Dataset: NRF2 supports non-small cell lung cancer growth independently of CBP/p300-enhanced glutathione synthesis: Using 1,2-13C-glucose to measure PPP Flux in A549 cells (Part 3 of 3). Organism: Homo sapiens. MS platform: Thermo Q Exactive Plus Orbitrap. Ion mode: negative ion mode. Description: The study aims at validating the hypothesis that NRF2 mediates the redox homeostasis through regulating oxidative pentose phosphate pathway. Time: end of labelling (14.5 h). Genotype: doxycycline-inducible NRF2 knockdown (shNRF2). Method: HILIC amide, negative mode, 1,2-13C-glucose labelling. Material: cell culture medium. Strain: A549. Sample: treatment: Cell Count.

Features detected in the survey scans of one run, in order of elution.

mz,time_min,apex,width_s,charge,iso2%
118.926,3.07,4.9e5,29,-,-
116.933,3.07,2.2e5,2,-,-
190.883,3.07,1.3e5,63,-,-
99.924,3.07,2.6e5,13,-,-
116.923,3.07,1.2e5,5,-,-
248.846,3.07,2.0e5,5,-,-
60.019,3.07,2.0e5,2,-,-
144.066,3.08,1.5e5,2,-,-
224.027,3.08,9.1e4,2,-,-
237.951,3.08,1.7e5,31,-,-
315.928,3.08,1.1e5,17,-,-
196.909,3.08,1.0e5,21,-,-
272.883,3.09,1.4e6,54,-,-
116.933,3.09,2.6e5,1,-,-
125.899,3.09,1.4e5,2,-,-
127.000,3.10,1.2e6,19,-,-
119.016,3.10,1.2e6,1,-,-
249.101,3.10,1.9e5,2,-,-
243.062,3.10,1.8e5,3,-,-
116.923,3.10,1.2e5,7,-,-
116.968,3.10,1.4e5,5,-,-
137.035,3.11,1.8e5,5,-,-
102.018,3.11,8.5e4,4,-,-
116.971,3.12,9.4e4,2,-,-
88.003,3.12,2.7e5,2,-,-
237.951,3.12,1.4e5,23,-,-
125.899,3.12,1.3e5,2,-,-
151.060,3.12,1.2e5,2,-,-
187.009,3.12,1.2e5,9,-,-
274.880,3.13,1.4e5,42,-,-
110.035,3.13,1.4e5,34,-,-
121.040,3.13,2.2e5,5,-,-
203.990,3.13,1.0e5,7,-,-
130.086,3.14,7.0e5,1,-,-
201.113,3.14,1.1e5,3,-,-
119.016,3.15,1.2e6,3,-,-
106.040,3.15,1.4e5,1,-,-
196.903,3.15,2.9e5,57,-,-
60.019,3.15,2.2e5,6,-,-
125.899,3.15,1.4e5,2,-,-
182.031,3.15,1.1e6,2,1,-
128.034,3.15,1.9e5,3,-,-
118.932,3.15,1.9e5,36,-,-
248.846,3.15,1.8e5,3,-,-
433.067,3.15,1.4e5,3,-,-
216.030,3.15,1.3e5,3,-,-
146.045,3.15,9.2e4,3,-,-
171.065,3.16,6.4e5,2,1,-
139.025,3.16,1.2e5,2,-,-
125.898,3.17,1.1e5,3,-,-
164.071,3.17,5.5e5,6,-,-
127.075,3.17,1.2e5,3,-,-
131.090,3.18,1.8e5,12,-,-
127.025,3.18,8.2e4,5,-,-
62.003,3.19,1.5e5,3,-,-
112.954,3.19,4.9e5,47,-,-
119.016,3.19,1.4e6,6,-,-
248.843,3.19,1.3e5,1,-,-
212.090,3.19,1.3e5,5,-,-
273.891,3.19,9.6e4,15,-,-
200.056,3.20,9.3e4,3,-,-
173.045,3.21,1.2e5,3,-,-
95.951,3.21,5.4e5,37,-,-
116.887,3.21,1.5e5,2,-,-
113.023,3.21,1.0e5,2,-,-
125.042,3.21,1.8e5,25,-,-
116.933,3.22,2.3e5,3,-,-
87.019,3.22,8.0e4,18,-,-
114.933,3.23,9.7e5,104,-,-
249.100,3.23,1.8e5,11,-,-
116.968,3.23,1.5e5,9,-,-
125.899,3.23,1.4e5,3,-,-
401.078,3.23,1.1e5,27,-,-
116.923,3.23,1.1e5,2,-,-
200.022,3.23,9.3e4,2,-,-
118.926,3.24,5.7e5,32,-,-
248.844,3.25,1.7e5,4,-,-
116.886,3.25,1.5e5,5,-,-
243.055,3.25,1.3e5,6,-,-
143.034,3.27,1.1e5,9,-,-
201.535,3.27,7.9e4,2,-,-
187.009,3.27,1.2e5,15,-,-
302.000,3.27,1.2e5,4,-,-
179.055,3.28,6.5e5,6,-,-
113.023,3.28,2.5e5,7,-,-
161.045,3.28,1.6e5,6,-,-
308.099,3.28,1.0e5,4,-,-
278.981,3.28,1.2e5,6,-,-
288.077,3.28,8.7e4,8,-,-
269.088,3.28,8.7e4,6,-,-
119.016,3.29,1.3e6,5,-,-
137.939,3.29,1.5e5,16,-,-
235.953,3.29,1.5e6,71,-,-
99.924,3.30,2.1e5,5,-,-
125.899,3.30,1.7e5,4,-,-
219.007,3.30,1.6e5,40,-,-
202.987,3.30,1.2e6,65,-,-
248.849,3.30,1.4e5,2,-,-
116.887,3.30,1.1e5,2,-,-
116.933,3.31,2.3e5,6,-,-
131.034,3.32,5.1e5,3,1,-
171.065,3.33,4.2e5,5,-,-
125.899,3.33,1.8e5,2,-,-
169.874,3.33,1.1e5,11,-,-
121.040,3.34,2.7e5,7,-,-
116.886,3.34,1.5e5,7,-,-
248.956,3.34,9.8e4,25,-,-
295.920,3.34,8.1e4,13,-,-
391.908,3.35,1.2e5,14,-,-
125.899,3.35,1.4e5,2,-,-
310.902,3.36,2.2e5,20,-,-
360.977,3.36,1.1e5,15,-,-
134.046,3.37,6.5e5,28,-,-
248.846,3.37,1.8e5,7,-,-
106.040,3.37,1.6e5,1,-,-
197.092,3.37,1.4e5,32,-,-
217.011,3.37,1.3e5,4,-,-
115.039,3.37,5.6e5,62,-,-
95.951,3.37,4.9e5,32,-,-
249.103,3.37,1.3e5,1,-,-
116.969,3.37,1.2e5,3,-,-
116.923,3.38,9.7e4,2,-,-
116.034,3.38,8.8e4,7,-,-
121.040,3.40,3.3e5,4,-,-
125.899,3.40,1.6e5,4,-,-
224.027,3.40,1.1e5,4,-,-
99.924,3.40,1.8e5,6,-,-
119.016,3.41,1.4e6,2,-,-
314.930,3.41,3.8e5,38,-,-
311.020,3.41,3.0e5,11,-,-
256.961,3.41,2.1e5,28,-,-
292.891,3.41,1.7e5,20,-,-
156.944,3.41,1.6e5,58,-,-
116.923,3.41,1.2e5,6,-,-
121.040,3.41,3.7e5,3,-,-
125.899,3.41,1.6e5,2,-,-
127.896,3.41,9.0e4,11,-,-
355.978,3.42,9.9e4,13,-,-
187.097,3.42,3.8e5,3,1,-
433.068,3.42,1.5e5,12,-,-
116.971,3.42,1.0e5,4,-,-
116.933,3.43,2.6e5,3,-,-
129.018,3.43,1.2e5,16,-,-
398.124,3.44,1.7e5,11,-,-
249.100,3.44,1.5e5,5,-,-
61.989,3.44,9.1e4,2,-,-
218.006,3.44,8.4e5,65,-,-
234.921,3.44,1.1e5,8,-,-
313.931,3.44,7.6e5,57,-,-
148.043,3.44,1.7e5,4,-,-
237.091,3.44,1.3e5,2,-,-
119.016,3.45,1.4e6,3,-,-
202.025,3.45,1.4e5,3,-,-
124.006,3.46,1.8e5,3,-,-
148.043,3.47,1.6e5,2,-,-
116.971,3.47,8.7e4,3,-,-
248.850,3.48,1.1e5,1,-,-
116.888,3.48,8.1e4,1,-,-
61.972,3.48,1.0e5,1,-,-
140.963,3.48,8.8e4,2,-,-
125.899,3.49,1.6e5,3,-,-
217.011,3.49,1.5e5,8,-,-
63.991,3.49,1.2e5,15,-,-
271.094,3.50,2.0e5,6,-,-
99.924,3.50,1.6e5,7,-,-
106.040,3.50,2.8e5,1,-,-
216.992,3.50,8.3e4,17,-,-
119.016,3.51,1.4e6,2,-,-
181.071,3.51,6.9e5,5,-,-
374.992,3.51,3.5e5,34,-,-
248.845,3.51,1.5e5,6,-,-
116.886,3.51,1.2e5,5,-,-
366.993,3.51,9.9e4,20,-,-
115.039,3.51,6.0e5,98,-,-
217.048,3.51,2.6e5,5,-,-
75.007,3.51,2.2e5,31,-,-
347.043,3.51,1.2e5,11,-,-
219.044,3.51,1.1e5,5,-,-
244.068,3.51,9.6e4,3,-,-
218.042,3.52,3.2e5,7,-,-
298.142,3.52,9.1e4,3,-,-
125.899,3.52,1.6e5,3,-,-
218.999,3.52,1.1e5,36,-,-
300.996,3.52,8.6e4,7,-,-
116.933,3.53,2.2e5,3,-,-
116.070,3.53,7.9e5,5,-,-
284.990,3.53,2.0e5,29,-,-
216.030,3.54,2.0e5,12,-,-
128.003,3.54,8.3e4,13,-,-
115.030,3.55,1.4e6,4,-,-
121.040,3.55,3.0e5,1,-,-
116.933,3.55,2.5e5,1,-,-
93.048,3.55,8.7e4,6,-,-
142.019,3.55,8.4e5,10,-,-
117.927,3.56,1.6e6,4,-,-
179.055,3.56,5.7e5,6,-,-
133.041,3.56,2.9e5,5,-,-
113.023,3.56,2.3e5,7,-,-
141.022,3.56,1.9e5,46,-,-
86.032,3.56,1.5e5,6,-,-
203.022,3.56,1.4e5,24,-,-
125.899,3.56,1.3e5,2,-,-
239.077,3.56,1.2e5,2,-,-
151.051,3.56,1.0e5,6,-,-
248.089,3.56,9.7e4,6,-,-
255.063,3.56,9.1e4,2,-,-
163.051,3.57,1.4e6,6,-,-
241.084,3.57,1.3e6,6,1,-
201.025,3.57,8.6e5,63,-,-
71.013,3.57,8.1e5,6,1,-
101.023,3.57,7.7e5,5,1,-
73.019,3.57,7.6e5,6,-,-
280.988,3.57,5.7e5,7,1,-
215.032,3.57,5.7e5,6,-,-
114.055,3.57,5.3e5,4,1,-
121.041,3.57,3.9e5,2,-,-
227.068,3.57,3.2e5,6,-,-
87.007,3.57,2.9e5,8,-,-
116.933,3.57,2.1e5,2,-,-
161.045,3.57,1.8e5,7,-,-
97.019,3.57,1.5e5,6,-,-
150.048,3.57,1.4e5,6,-,-
114.027,3.57,1.4e5,7,-,-
248.849,3.57,1.3e5,2,-,-
91.030,3.57,1.6e6,6,-,-
145.041,3.57,8.5e5,6,-,-
103.030,3.57,4.6e5,6,-,-
242.051,3.57,4.3e5,6,-,-
141.020,3.57,3.0e5,2,-,-
140.963,3.57,1.5e5,3,-,-
127.030,3.57,1.3e5,4,-,-
132.037,3.57,1.3e5,6,-,-
143.034,3.57,1.2e5,7,-,-
87.035,3.57,1.2e5,5,-,-
263.985,3.57,9.6e4,8,-,-
224.068,3.57,3.0e5,6,-,-
124.065,3.57,1.9e5,6,-,-
223.073,3.57,1.2e5,4,-,-
240.100,3.57,9.1e4,3,-,-
246.121,3.58,2.0e5,6,-,-
120.037,3.58,1.9e5,9,-,-
141.010,3.58,1.6e5,12,-,-
117.048,3.58,1.3e5,6,-,-
112.998,3.58,9.6e4,6,-,-
116.042,3.58,9.2e4,8,-,-
209.004,3.58,8.8e4,8,-,-
184.009,3.58,1.4e5,37,-,-
222.076,3.59,7.8e5,7,1,37
221.070,3.59,9.1e4,6,-,-
142.019,3.59,9.9e5,3,-,-
186.099,3.59,6.8e5,7,1,-
249.095,3.59,6.7e5,7,-,-
134.046,3.59,6.2e5,101,-,-
82.028,3.59,2.3e5,73,-,-
116.933,3.59,2.2e5,2,-,-
185.093,3.59,1.2e5,6,-,-
92.042,3.59,1.1e5,6,-,-
167.082,3.59,1.0e5,3,-,-
118.029,3.60,2.6e5,58,-,-
125.899,3.60,1.7e5,3,-,-
286.025,3.60,1.1e5,2,-,-
199.987,3.60,9.9e4,3,-,-
95.980,3.60,8.4e4,8,-,-
189.050,3.60,8.0e4,2,-,-
124.001,3.61,5.2e5,1,-,-
141.010,3.61,1.5e5,4,-,-
100.003,3.61,1.1e5,15,-,-
201.534,3.61,1.9e5,6,-,-
141.069,3.61,1.6e5,8,-,-
60.031,3.61,1.6e5,14,-,-
456.995,3.61,1.1e5,28,-,-
404.078,3.61,1.1e5,5,-,-
125.899,3.62,1.7e5,3,-,-
110.023,3.62,8.8e4,4,-,-
288.909,3.62,8.1e4,6,-,-
169.876,3.62,2.9e5,3,-,-
116.933,3.62,2.2e5,2,-,-
286.912,3.62,1.8e5,12,-,-
116.971,3.62,9.8e4,3,-,-
124.001,3.63,4.9e5,2,-,-
141.010,3.64,1.5e5,5,-,-
173.081,3.64,2.1e5,5,-,-
350.860,3.64,1.8e5,28,-,-
283.028,3.64,8.8e4,9,-,-
342.062,3.65,4.5e5,4,1,-
171.065,3.65,4.2e5,4,1,-
125.899,3.66,1.7e5,2,-,-
217.011,3.66,1.3e5,5,-,-
127.075,3.66,1.2e5,9,-,-
232.924,3.66,7.4e5,20,-,-
140.964,3.66,9.4e4,2,-,-
116.933,3.67,2.5e5,3,-,-
310.902,3.67,1.8e5,17,-,-
141.069,3.67,1.7e5,3,-,-
249.099,3.67,1.4e5,2,-,-
116.971,3.67,1.1e5,4,-,-
314.930,3.67,3.2e5,30,-,-
114.018,3.67,1.1e5,22,-,-
211.170,3.67,9.2e4,31,-,-
122.023,3.67,8.7e4,2,-,-
174.992,3.67,1.5e5,50,-,-
116.923,3.68,9.4e4,8,-,-
140.961,3.69,1.7e5,8,-,-
124.000,3.69,6.7e5,19,-,-
292.946,3.69,2.8e5,16,-,-
143.990,3.69,1.5e5,17,-,-
300.009,3.69,1.2e5,17,-,-
159.029,3.69,8.3e4,6,-,-
135.944,3.70,4.2e5,37,-,-
116.933,3.70,2.4e5,2,-,-
291.007,3.70,8.1e4,16,-,-
141.010,3.70,1.7e5,4,-,-
105.018,3.70,1.1e5,7,-,-
141.070,3.71,1.8e5,6,-,-
125.899,3.71,1.5e5,5,-,-
284.056,3.72,1.4e5,4,-,-
355.065,3.72,1.3e5,6,-,-
147.945,3.73,1.5e5,30,-,-
217.011,3.73,1.3e5,2,-,-
218.963,3.73,8.0e4,2,-,-
363.057,3.73,1.2e5,6,2,-
135.029,3.73,7.9e4,7,-,-
121.028,3.74,5.6e5,35,-,-
169.877,3.74,3.0e5,15,-,-
141.010,3.74,2.0e5,6,-,-
232.979,3.75,9.8e5,41,-,-
173.045,3.75,6.4e5,5,1,-
123.901,3.75,4.3e5,35,-,-
106.040,3.75,3.0e5,1,-,-
415.075,3.75,1.9e5,4,-,-
140.963,3.75,1.7e5,3,-,-
387.026,3.75,1.5e5,8,-,-
119.946,3.75,1.4e5,6,-,-
155.946,3.75,9.9e4,41,-,-
448.079,3.75,8.5e4,4,-,-
189.050,3.75,1.9e5,5,-,-
463.012,3.75,1.4e5,9,-,-
248.849,3.75,1.2e5,2,-,-
174.961,3.75,1.1e5,17,-,-
116.887,3.75,1.1e5,3,-,-
316.982,3.75,7.9e4,16,-,-
116.933,3.76,2.9e5,8,-,-
305.023,3.76,2.6e5,20,-,-
224.877,3.76,9.8e4,8,-,-
415.577,3.76,8.8e4,7,-,-
129.055,3.76,4.4e5,141,-,-
249.099,3.76,1.4e5,6,-,-
116.968,3.76,1.2e5,6,-,-
188.056,3.76,1.1e5,4,-,-
116.923,3.76,1.1e5,7,-,-
125.899,3.77,1.8e5,4,-,-
141.011,3.77,1.8e5,6,-,-
401.078,3.77,1.7e5,7,-,-
159.065,3.77,1.6e5,10,-,-
106.040,3.77,8.6e5,1,-,-
99.924,3.78,2.0e5,17,-,-
217.011,3.78,1.3e5,3,-,-
141.091,3.79,7.9e4,11,-,-
141.010,3.79,1.7e5,9,-,-
140.961,3.79,1.7e5,3,-,-
248.846,3.79,1.3e5,4,-,-
119.016,3.80,1.6e6,18,-,-
187.060,3.80,9.2e4,13,-,-
117.018,3.81,9.7e5,11,-,-
350.067,3.81,9.7e4,3,-,-
364.727,3.82,9.2e4,4,-,-
141.070,3.82,1.6e5,7,-,-
249.100,3.82,1.4e5,7,-,-
321.064,3.82,1.0e5,6,2,-
118.926,3.83,4.8e5,18,-,-
62.003,3.83,1.2e5,7,-,-
125.899,3.83,1.4e5,6,-,-
106.040,3.84,3.2e5,1,-,-
141.022,3.84,1.4e5,1,-,-
118.021,3.85,8.8e5,1,-,-
145.049,3.85,7.9e5,7,1,-
201.996,3.85,1.0e5,3,-,-
299.056,3.85,2.4e5,5,1,-
290.984,3.86,8.4e4,2,-,-
73.028,3.86,1.2e6,4,1,-
216.944,3.86,1.9e5,3,-,-
99.007,3.87,5.4e5,3,-,-
121.029,3.87,4.1e5,2,-,-
136.891,3.87,1.3e5,6,-,-
316.024,3.87,1.2e6,2,1,-
298.102,3.87,9.2e5,3,1,-
301.076,3.87,7.8e5,2,1,-
279.095,3.87,5.9e5,2,-,-
390.064,3.87,4.6e5,2,1,-
374.088,3.87,3.6e5,2,-,-
134.894,3.87,3.4e5,5,-,-
380.105,3.87,3.0e5,2,-,-
433.205,3.87,2.9e5,2,-,-
398.124,3.87,2.7e5,3,-,-
455.187,3.87,2.1e5,2,1,-
327.086,3.87,1.3e5,3,-,-
369.097,3.87,1.1e5,4,-,-
432.111,3.87,9.8e4,2,-,-
154.098,3.87,3.8e5,2,-,-
198.088,3.87,2.8e5,2,-,-
